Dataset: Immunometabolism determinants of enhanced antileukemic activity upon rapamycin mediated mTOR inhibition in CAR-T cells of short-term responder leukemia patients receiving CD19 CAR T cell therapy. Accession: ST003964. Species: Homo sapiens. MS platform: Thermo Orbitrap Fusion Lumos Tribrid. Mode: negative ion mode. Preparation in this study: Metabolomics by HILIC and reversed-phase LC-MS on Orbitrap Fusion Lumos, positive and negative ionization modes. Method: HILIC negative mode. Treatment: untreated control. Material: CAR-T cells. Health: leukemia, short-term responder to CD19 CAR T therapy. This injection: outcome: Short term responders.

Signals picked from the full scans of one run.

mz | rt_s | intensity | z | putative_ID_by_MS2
208.9346 | 513 | 6.0e5 | - |
134.8947 | 514 | 9.7e6 | - |
136.8917 | 514 | 3.2e6 | - |
197.8080 | 514 | 1.9e6 | - |
195.8110 | 514 | 1.6e6 | - |
135.8948 | 514 | 1.1e6 | 1 |
199.8050 | 514 | 8.7e5 | - |
153.8686 | 514 | 8.5e5 | - |
223.0289 | 514 | 7.7e5 | - |
92.9280 | 514 | 7.2e5 | - |
225.0261 | 514 | 6.5e5 | - |
263.9498 | 514 | 6.4e5 | 1 |
128.9992 | 515 | 6.3e5 | 1 |
255.8222 | 515 | 1.2e6 | - |
257.8192 | 515 | 1.1e6 | - |
156.9124 | 522 | 9.6e5 | - |
158.9101 | 522 | 7.5e5 | - |
72.9431 | 524 | 7.4e5 | - |
70.9462 | 527 | 9.2e5 | - |
75.0088 | 527 | 8.1e5 | - |
70.9461 | 528 | 9.5e5 | - |
72.9431 | 528 | 8.6e5 | - |
134.8655 | 529 | 1.5e6 | - |
132.8679 | 529 | 1.4e6 | - |
121.0444 | 529 | 1.3e6 | 1 |
151.0708 | 529 | 1.2e6 | - |
89.0245 | 530 | 1.3e6 | - | C3H5O3-
75.0088 | 530 | 1.2e6 | 1 |
158.9390 | 532 | 1.5e6 | 1 |
156.9123 | 532 | 2.5e6 | - |
158.9100 | 532 | 1.9e6 | 1 |
112.9226 | 532 | 8.8e5 | - |
134.8947 | 533 | 8.8e6 | - |
136.8917 | 533 | 3.1e6 | - |
255.8222 | 533 | 1.2e6 | - |
257.8192 | 533 | 1.1e6 | - |
155.8658 | 534 | 6.1e5 | - |
223.0289 | 535 | 9.2e5 | 1 |
128.9993 | 535 | 7.2e5 | - |
116.9286 | 535 | 1.9e6 | - |
135.8948 | 535 | 1.0e6 | - |
116.9286 | 538 | 2.1e6 | - |
135.8948 | 538 | 1.4e6 | 1 |
153.8687 | 538 | 1.3e6 | - |
155.8658 | 539 | 8.6e5 | - |
134.8947 | 539 | 1.3e7 | - |
136.8917 | 539 | 4.5e6 | - |
132.9003 | 539 | 6.4e5 | - |
92.9280 | 540 | 7.4e5 | - |
197.8080 | 542 | 2.8e6 | 1 |
136.8918 | 542 | 4.0e6 | - |
195.8110 | 542 | 2.3e6 | 1 |
89.0244 | 543 | 4.9e7 | 1 | C3H5O3-
90.0276 | 543 | 1.9e6 | 1 |
187.0420 | 543 | 1.3e6 | 1 |
243.9680 | 543 | 8.6e5 | 1 |
89.0245 | 544 | 4.3e7 | 1 | C3H5O3-
134.8947 | 544 | 1.2e7 | 1 |
116.9287 | 544 | 2.0e6 | - |
135.8949 | 544 | 1.2e6 | - |
156.9123 | 547 | 1.5e6 | - |
155.8657 | 548 | 6.6e5 | - |
116.9286 | 549 | 2.1e6 | - |
215.0327 | 552 | 4.8e6 | 1 |
218.1033 | 554 | 2.5e6 | 1 | pantothenic acid, C9H17NO5 [M-H]-
158.9100 | 554 | 9.4e5 | - |
158.9100 | 556 | 9.3e5 | - |
103.0037 | 557 | 1.9e6 | 1 |
89.0244 | 558 | 8.5e6 | - | C3H5O3-
141.0169 | 559 | 8.3e5 | - |
171.0663 | 560 | 9.5e5 | 1 | C8H11O4-
89.0244 | 560 | 8.0e6 | - | C3H5O3-
134.8947 | 560 | 1.8e6 | - |
156.9123 | 561 | 1.2e6 | - |
182.9886 | 563 | 1.0e6 | - | C3HF6O2-
112.9856 | 564 | 3.1e6 | - | C2F3O2-
208.9345 | 565 | 1.3e6 | - |
210.9313 | 565 | 6.3e5 | - |
116.9286 | 565 | 2.1e6 | - |
89.0244 | 569 | 5.5e6 | - | C3H5O3-
158.9391 | 572 | 1.2e6 | 1 |
134.8947 | 574 | 5.4e6 | - |
116.9285 | 574 | 2.9e6 | - |
136.8918 | 574 | 1.9e6 | - |
89.0245 | 574 | 4.2e6 | - | C3H5O3-
197.8080 | 574 | 8.2e5 | - |
195.8110 | 574 | 6.0e5 | - |
135.8948 | 574 | 5.9e5 | - |
92.9280 | 575 | 7.6e5 | - |
112.9856 | 575 | 3.0e6 | - | C2F3O2-
223.0393 | 577 | 1.0e6 | 1 | C6H11N2O5S-
260.0710 | 577 | 6.1e5 | - | C9H14N3O4S-
136.8918 | 578 | 1.9e6 | - |
165.0750 | 578 | 2.5e7 | 1 |
263.9498 | 578 | 8.4e5 | 1 |
148.0486 | 578 | 7.9e5 | - |
119.0350 | 579 | 7.3e5 | - |
287.9942 | 580 | 3.9e6 | 1 |
164.0718 | 580 | 6.7e5 | - |
194.9059 | 580 | 6.4e5 | - |
116.9286 | 582 | 3.2e6 | - |
130.0874 | 584 | 1.1e6 | 1 | C6H12NO2-
156.9123 | 585 | 9.8e5 | - |
267.0656 | 586 | 3.2e6 | 1 | C8H15N2O6S-
156.9908 | 587 | 1.5e6 | - |
156.9969 | 591 | 6.4e5 | - |
156.9907 | 592 | 1.2e8 | 1 |
352.9449 | 592 | 9.3e6 | 1 |
142.9753 | 592 | 6.7e6 | 1 |
254.9679 | 592 | 4.1e6 | 1 |
450.9221 | 592 | 4.1e6 | 1 |
548.8995 | 592 | 1.4e6 | 1 |
338.9294 | 592 | 1.0e6 | 1 |
436.9065 | 592 | 5.9e5 | 1 |
646.8770 | 592 | 5.9e5 | 1 |
119.0350 | 593 | 5.9e5 | - |
181.0718 | 598 | 3.7e6 | 1 | C6H14O6 [M-H]-
141.0170 | 604 | 1.4e6 | - |
112.9857 | 607 | 3.1e6 | - | C2F3O2-
217.0483 | 610 | 7.1e5 | 1 |
98.9720 | 611 | 6.6e5 | - |
208.9346 | 612 | 7.4e5 | - |
156.9124 | 612 | 7.3e5 | - |
172.9579 | 612 | 8.7e5 | - |
89.0245 | 613 | 1.9e6 | - | C3H5O3-
141.0170 | 613 | 1.5e6 | - |
116.9286 | 613 | 1.5e6 | - |
251.0707 | 616 | 3.9e6 | 1 | C8H15N2O5S-
287.9942 | 616 | 1.4e6 | 1 |
89.0244 | 617 | 2.1e6 | - | C3H5O3-
217.0030 | 620 | 9.1e5 | 1 |
215.0327 | 621 | 8.0e6 | 1 |
242.0518 | 621 | 1.5e6 | 1 | C6H12NO9-
112.9856 | 622 | 2.9e6 | - |
274.0867 | 622 | 6.5e5 | 1 | C10H16N3O4S-
89.0244 | 623 | 2.4e6 | - | C3H5O3-
113.0244 | 623 | 9.0e5 | - |
101.0244 | 623 | 8.1e5 | 1 | C4H5O3-
143.0348 | 623 | 5.8e5 | - |
221.0307 | 624 | 9.5e5 | - |
156.9123 | 624 | 6.9e5 | - |
119.0350 | 624 | 1.4e6 | - |
119.0170 | 624 | 1.2e6 | 1 |
179.0561 | 625 | 3.1e6 | 1 |
179.0382 | 625 | 8.1e5 | - |
124.1219 | 626 | 3.9e6 | 1 |
206.1249 | 626 | 3.4e6 | 1 |
119.0350 | 626 | 1.3e6 | - |
288.1281 | 626 | 8.3e5 | - |
370.1313 | 626 | 7.7e5 | 1 |
452.1346 | 626 | 6.4e5 | - |
127.0013 | 627 | 1.8e7 | 1 |
89.0245 | 627 | 1.8e6 | - | C3H5O3-
141.0307 | 627 | 7.3e5 | - |
291.0075 | 628 | 8.7e6 | 1 |
116.9725 | 628 | 9.2e5 | - |
142.0199 | 628 | 3.0e7 | 1 |
141.0220 | 628 | 4.8e6 | - |
455.0139 | 628 | 4.3e6 | 1 |
141.0066 | 628 | 1.1e6 | - |
223.0329 | 629 | 9.0e5 | - |
373.0106 | 630 | 7.9e6 | 1 |
209.0043 | 630 | 3.3e6 | - |
537.0169 | 630 | 2.8e6 | 1 |
619.0206 | 630 | 1.4e6 | 1 |
124.0017 | 630 | 1.0e6 | - |
141.0168 | 630 | 7.0e8 | - |
387.0261 | 630 | 2.0e8 | 1 |
469.0291 | 630 | 1.1e8 | 1 |
551.0323 | 630 | 6.1e7 | 1 |
633.0360 | 630 | 3.0e7 | 1 |
715.0392 | 630 | 1.7e7 | 1 |
701.0234 | 630 | 8.4e5 | - |
70.3378 | 630 | 6.3e5 | - |
305.0231 | 631 | 2.5e8 | 1 |
223.0199 | 631 | 1.3e8 | 1 |
143.0208 | 631 | 6.0e6 | 1 |
797.0424 | 631 | 5.5e6 | 1 |
119.0170 | 633 | 1.5e6 | - |
172.9580 | 633 | 6.1e5 | - |
155.0017 | 633 | 5.9e5 | - |
370.0167 | 634 | 1.1e6 | 1 |
288.0136 | 634 | 9.2e5 | 1 |
452.0200 | 634 | 8.3e5 | - |
124.0074 | 634 | 2.0e7 | 1 | C2H7NO3S [M-H]-
206.0104 | 634 | 3.7e6 | 1 |
79.9574 | 634 | 1.0e6 | - |
119.0170 | 639 | 2.0e6 | 1 |
179.0382 | 639 | 1.1e6 | 1 | C6H11O4S-
124.0074 | 639 | 9.1e5 | - | C2H6NO3S-
221.0307 | 640 | 3.3e6 | - |
307.0324 | 640 | 1.5e6 | 1 |
389.0355 | 640 | 7.5e5 | 1 |
225.0294 | 641 | 3.0e6 | 1 |
203.0475 | 641 | 1.9e6 | 1 |
121.0444 | 641 | 5.5e7 | 1 |
77.0546 | 641 | 4.9e6 | 1 |
265.0780 | 641 | 2.4e6 | - |
309.0420 | 641 | 1.3e6 | 1 |
120.0384 | 641 | 1.2e6 | - |
102.0276 | 641 | 8.9e5 | 1 |
287.0600 | 641 | 8.3e5 | 1 |
117.0194 | 641 | 7.2e5 | 1 | C4H5O4-
272.0689 | 642 | 5.8e5 | 1 |
128.0353 | 642 | 1.1e7 | 1 | C5H6NO3-
210.0383 | 643 | 1.6e6 | 1 |
213.0128 | 643 | 7.2e5 | 1 |
119.0350 | 645 | 5.8e5 | - |
221.0307 | 645 | 1.9e6 | 1 |
119.0171 | 645 | 1.5e6 | 1 |
239.0707 | 646 | 2.3e6 | 1 | C7H15N2O5S-
469.0293 | 646 | 9.9e5 | 1 |
179.0381 | 646 | 8.1e5 | - |
172.9579 | 648 | 6.5e5 | - |
196.9943 | 648 | 6.0e5 | 1 |
337.0589 | 649 | 1.1e6 | 1 |
255.0558 | 650 | 2.3e6 | 1 |
88.0671 | 650 | 2.1e6 | - |
173.0527 | 651 | 6.7e6 | - |
369.0945 | 651 | 2.9e6 | - |
347.1127 | 651 | 2.0e6 | - |
325.1308 | 651 | 1.6e6 | - |
151.0706 | 651 | 6.2e7 | 1 |
121.0444 | 651 | 4.4e7 | 1 |
106.0776 | 651 | 3.1e6 | - |
150.0676 | 651 | 2.9e6 | - |
295.1043 | 651 | 1.9e6 | 1 |
265.0780 | 651 | 1.3e6 | - |
120.0383 | 651 | 9.4e5 | - |
102.0276 | 651 | 8.4e5 | 1 |
86.0514 | 651 | 8.3e5 | - |
317.0864 | 651 | 7.3e5 | 1 |
77.0546 | 652 | 4.3e6 | 1 |
266.0815 | 654 | 2.1e6 | - |
127.0013 | 654 | 1.2e6 | - |
119.0351 | 654 | 8.6e5 | - |
322.0690 | 654 | 1.6e6 | 1 |
89.0245 | 654 | 9.8e5 | - | C3H5O3-
119.0171 | 654 | 7.1e5 | 1 |
411.0567 | 655 | 6.5e5 | - |
319.0945 | 655 | 5.3e6 | 1 |
121.0445 | 656 | 9.4e6 | - |
497.1720 | 656 | 8.1e6 | - |
117.0194 | 656 | 3.8e6 | 1 | C4H5O4-
73.0295 | 656 | 9.7e5 | - |
151.0708 | 657 | 2.3e7 | - |
389.1695 | 657 | 1.2e6 | 1 |
106.0776 | 657 | 1.2e6 | - |
499.1689 | 657 | 6.2e5 | - |
237.0912 | 658 | 4.4e8 | 1 | C8H18N2O4S [M-H]-
475.1901 | 658 | 8.8e6 | 1 |
498.1751 | 658 | 1.5e6 | - |
79.9572 | 658 | 1.2e6 | - |
88.0671 | 658 | 9.2e5 | - |
145.0507 | 658 | 8.1e5 | - | C6H9O4-
119.0350 | 659 | 1.2e6 | - |
287.9942 | 659 | 2.6e6 | - |
211.0758 | 660 | 1.1e6 | 1 |
411.0568 | 661 | 7.7e5 | - |
322.0690 | 661 | 1.8e6 | 1 |
401.0977 | 661 | 9.8e5 | 1 |
142.0202 | 662 | 1.2e6 | - |
112.9856 | 662 | 3.2e6 | 1 | C2F3O2-
119.0170 | 662 | 9.0e5 | 1 |
223.0200 | 663 | 1.3e6 | 1 |
250.0866 | 663 | 7.6e5 | 1 |
127.0013 | 663 | 1.1e6 | 1 |
85.0044 | 663 | 6.2e5 | - | C2HN2O2-
195.0445 | 664 | 6.1e5 | 1 | C5H11N2O4S-
305.0231 | 666 | 1.1e6 | 1 |
387.0262 | 666 | 6.8e5 | 1 |
182.9886 | 667 | 1.1e6 | - | C3HF6O2-
146.9659 | 670 | 8.5e5 | - |
155.0018 | 680 | 7.4e5 | - |
146.9659 | 684 | 7.3e5 | - |
193.0652 | 687 | 6.5e6 | 1 |
275.0683 | 687 | 7.1e5 | 1 |
245.0431 | 696 | 1.1e6 | 1 | C6H14O8P-
172.0362 | 697 | 1.9e6 | 1 |
345.0796 | 697 | 8.3e5 | 1 |
367.0615 | 697 | 6.0e5 | 1 |
112.9856 | 705 | 2.8e6 | - | C2F3O2-
196.9943 | 708 | 6.4e5 | 1 |
89.0245 | 709 | 1.1e6 | - | C3H5O3-
316.1166 | 710 | 3.8e6 | 1 | C8H20NO6P [M+CH3COO]-
242.0799 | 710 | 3.5e6 | 1 | C7H17NO6P-
145.0618 | 711 | 1.1e7 | 1 | C5H9N2O3-
117.0194 | 711 | 8.3e5 | - | C4H5O4-
127.0513 | 711 | 7.1e5 | 1 | C5H7N2O2-
313.1130 | 712 | 1.1e6 | 1 |
319.0270 | 712 | 7.3e5 | 1 |
227.0650 | 712 | 1.3e6 | 1 |
215.0327 | 715 | 3.4e6 | 1 |
179.0561 | 716 | 5.3e6 | 1 | C6H11O6-
239.0772 | 716 | 4.6e6 | 1 | C8H15O8-
104.0353 | 716 | 1.8e6 | 1 | C3H6NO3-
131.0462 | 722 | 2.2e6 | 1 |
214.0486 | 722 | 6.7e6 | 1 | C5H13NO6P-
296.0517 | 722 | 6.0e5 | 1 |
131.0463 | 724 | 2.1e6 | - |
155.0018 | 724 | 9.1e5 | - |
155.0018 | 730 | 9.3e5 | - |
234.9758 | 730 | 6.7e5 | 1 |
346.0557 | 733 | 5.2e6 | 1 | C10H13N5O7P-
117.0194 | 733 | 9.3e5 | 1 | C4H5O4-
171.0065 | 733 | 8.4e5 | - |
155.0018 | 736 | 9.2e5 | - |
117.0194 | 736 | 8.7e5 | - | C4H5O4-
323.0286 | 738 | 1.1e6 | 1 |
208.9346 | 739 | 1.7e6 | - |
210.9313 | 739 | 8.4e5 | - |
286.9119 | 739 | 7.7e5 | - |
172.9579 | 740 | 3.1e6 | - |
232.9247 | 740 | 2.0e6 | - |
89.0245 | 740 | 1.1e6 | - | C3H5O3-
112.9857 | 740 | 2.7e6 | - | C2F3O2-
217.0030 | 740 | 1.1e6 | 1 |
155.0018 | 740 | 9.2e5 | - |
117.0194 | 740 | 8.6e5 | - | C4H5O4-
96.9697 | 740 | 7.3e5 | - |
78.9590 | 741 | 1.6e6 | - |
174.9470 | 742 | 1.1e6 | - |
336.8875 | 742 | 6.3e5 | - |
244.0228 | 742 | 1.3e6 | 1 | C5H11NO8P-
128.0354 | 742 | 9.1e5 | 1 | C5H6NO3-
78.9591 | 743 | 2.5e7 | - |
146.0459 | 743 | 1.3e7 | 1 | C5H8NO4-
254.9134 | 743 | 1.8e6 | - |
138.9708 | 743 | 1.5e6 | 1 |
102.0561 | 743 | 9.3e5 | 1 |
114.0277 | 743 | 5.8e5 | 1 |
96.9697 | 744 | 7.2e7 | 1 |
195.0447 | 744 | 2.0e7 | 1 |
191.0199 | 744 | 1.5e7 | 1 | Citric acid, C6H8O7 [M-H]-
119.0351 | 744 | 1.2e6 | - |
111.0089 | 744 | 9.0e5 | 1 | C5H3O3-
194.0387 | 744 | 6.5e5 | - |
194.9465 | 744 | 3.7e7 | 1 |
176.9360 | 744 | 1.8e7 | 1 |
292.9235 | 744 | 1.0e7 | 1 |
306.0767 | 744 | 1.8e6 | 1 |
390.9006 | 744 | 1.5e6 | - |
196.8948 | 744 | 1.0e6 | - |
278.9497 | 744 | 6.7e5 | - |
96.9696 | 745 | 7.0e7 | 1 |
78.9591 | 747 | 3.2e7 | - |
98.9737 | 747 | 6.0e5 | - |
96.9696 | 751 | 5.5e7 | - |
78.9591 | 752 | 2.4e7 | - |
414.8462 | 753 | 1.5e6 | - |
512.8231 | 753 | 6.9e5 | - |
111.0089 | 754 | 6.1e5 | - | C5H3O3-
89.0245 | 754 | 9.3e5 | - | C3H5O3-
78.9591 | 755 | 1.7e7 | - |
412.8826 | 756 | 1.2e6 | - |
168.9908 | 756 | 7.3e5 | 1 |
132.0303 | 756 | 6.8e5 | 1 | C4H7NO4 [M-H]-
111.0089 | 756 | 6.8e5 | 1 | C5H3O3-
314.9056 | 758 | 2.1e6 | - |
334.8798 | 758 | 1.6e6 | 1 |
119.0350 | 759 | 1.0e6 | 1 |
195.0447 | 760 | 1.7e7 | 1 |
216.9284 | 760 | 1.9e6 | - |
96.9696 | 761 | 2.8e7 | - | H2O4P-
191.0199 | 761 | 1.3e7 | 1 | Citric acid, C6H8O7 [M-H]-
254.9134 | 761 | 2.3e6 | - |
111.0089 | 761 | 7.6e5 | 1 | C5H3O3-
236.9028 | 761 | 6.9e5 | - |
155.0018 | 761 | 5.9e5 | 1 |
558.0649 | 761 | 8.7e5 | 1 | C15H22N5O14P2-
78.9591 | 762 | 1.1e7 | - |
154.9752 | 763 | 8.8e5 | 1 |
198.9178 | 763 | 7.5e5 | - |
336.8875 | 764 | 5.8e5 | - |
174.9470 | 765 | 1.0e6 | - |
606.0754 | 765 | 9.4e5 | 1 |
333.0595 | 765 | 9.2e5 | 1 | C9H18O11P-
173.1045 | 768 | 2.1e6 | 1 | C6H13N4O2-
96.9697 | 769 | 1.4e7 | - | H2O4P-
78.9591 | 770 | 6.8e6 | - |
96.9607 | 774 | 3.5e7 | 1 |
194.9278 | 774 | 7.9e6 | - |
216.9095 | 774 | 8.5e5 | - |
196.9232 | 774 | 7.1e5 | - |
194.9370 | 774 | 2.2e6 | - |
565.0483 | 774 | 8.1e5 | 1 | Uridine diphosphate glucose, C15H24N2O17P2 [M-H]-
174.9375 | 774 | 7.6e5 | - |
216.9190 | 774 | 7.3e5 | - |
96.9606 | 777 | 1.3e7 | - |
78.9590 | 777 | 4.3e6 | - |
111.0088 | 778 | 6.0e5 | - | C5H3O3-
96.9694 | 779 | 9.1e6 | - |
78.9591 | 780 | 4.4e6 | - |
111.0089 | 780 | 6.1e5 | - | C5H3O3-
96.9695 | 781 | 8.8e6 | 1 |
78.9591 | 787 | 3.7e6 | - |
78.9591 | 788 | 3.8e6 | - |
174.9470 | 791 | 1.1e6 | - |
96.9696 | 793 | 7.0e6 | - |
78.9591 | 798 | 2.9e6 | - |
